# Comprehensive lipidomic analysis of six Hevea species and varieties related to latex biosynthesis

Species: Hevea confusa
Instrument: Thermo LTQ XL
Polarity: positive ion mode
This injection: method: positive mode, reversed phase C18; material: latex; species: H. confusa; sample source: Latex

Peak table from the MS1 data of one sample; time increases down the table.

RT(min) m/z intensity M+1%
28.01 950.9 2.2e4 -
28.01 948.8 2.0e4 66
28.07 1161.0 3.4e4 80
28.14 1006.9 2.5e5 73
28.14 922.8 2.3e5 73
28.14 1034.9 1.3e5 72
28.14 950.8 9.9e4 -
28.14 1032.9 8.0e4 94
28.14 1060.9 4.5e4 63
28.21 878.8 5.8e4 52
28.21 852.8 2.7e4 62
28.21 933.9 2.2e4 -
28.27 905.8 5.1e4 -
28.27 1263.2 1.7e4 87
28.27 1493.2 1.1e4 102
28.34 1228.1 4.4e4 -
28.34 962.8 3.2e4 -
28.34 685.6 1.5e4 -
28.34 1255.1 1.2e4 -
28.41 1011.5 1.3e4 42
28.48 1229.1 7.2e4 100
28.48 1063.0 2.8e4 99
28.48 1257.1 2.1e4 -
28.54 950.8 4.6e5 69
28.54 906.8 3.9e4 57
28.54 883.3 3.0e4 -
28.54 880.8 2.7e4 -
28.54 934.9 2.1e4 53
28.54 964.8 1.8e4 60
28.54 934.8 1.7e4 65
28.54 976.9 1.4e4 -
28.54 1291.2 1.4e4 84
28.61 1003.3 3.8e4 60
28.61 697.2 1.5e4 -
28.61 371.1 1.2e4 -
28.68 978.9 1.4e4 -
28.68 716.2 1.2e4 -
28.68 990.9 1.1e4 85
28.74 1295.1 4.5e4 104
28.74 791.2 3.6e4 56
28.81 1297.2 9.1e4 90
28.81 1325.2 2.3e4 82
28.81 497.2 1.3e4 -
28.81 1297.9 1.2e4 73
28.88 978.9 3.3e5 74
28.88 1008.9 3.9e4 -
28.88 1004.9 3.4e4 89
28.88 908.9 1.7e4 -
28.88 992.9 1.5e4 -
28.88 961.8 1.5e4 -
28.88 1335.4 1.4e4 -
28.94 1371.9 1.6e4 -
28.94 1372.4 1.5e4 -
28.94 1434.9 1.2e4 -
29.01 1018.9 2.3e4 -
29.01 884.3 1.9e4 -
29.01 1509.4 1.4e4 -
29.01 1310.9 1.4e4 -
29.08 1363.2 3.7e4 111
29.08 1446.9 2.5e4 -
29.08 1408.9 1.3e4 -
29.08 1445.4 1.2e4 -
29.14 1006.9 6.3e5 75
29.14 1034.9 2.4e5 68
29.14 1032.9 1.8e5 71
29.14 1060.9 6.1e4 72
29.14 989.9 2.5e4 72
29.14 1482.9 2.5e4 87
29.14 1020.9 2.5e4 57
29.14 1384.4 1.7e4 -
29.14 1483.4 1.6e4 -
29.14 1544.9 1.6e4 95
29.14 1583.5 1.6e4 -
29.14 1581.9 1.4e4 -
29.14 1383.9 1.4e4 -
29.21 1365.2 6.1e4 82
29.21 1520.9 3.1e4 -
29.21 1520.4 2.9e4 -
29.21 807.2 2.5e4 -
29.21 1093.0 1.7e4 -
29.21 1421.4 1.7e4 -
29.21 1393.2 1.4e4 -
29.21 1519.4 1.2e4 -
29.28 1558.4 2.5e4 -
29.28 1458.9 2.2e4 65
29.28 1046.9 1.9e4 78
29.28 1459.4 1.9e4 -
29.28 1556.9 1.7e4 -
29.34 1594.0 2.5e4 -
29.34 715.2 2.5e4 44
29.34 1532.9 2.3e4 57
29.34 1594.5 2.3e4 -
29.34 1010.5 2.1e4 -
29.34 1532.4 2.0e4 107
29.34 1494.9 1.7e4 119
29.34 1079.3 1.6e4 83
29.34 1593.5 1.2e4 -
29.34 1596.5 1.1e4 -
29.41 1431.3 3.2e4 98
29.41 1568.9 2.1e4 94
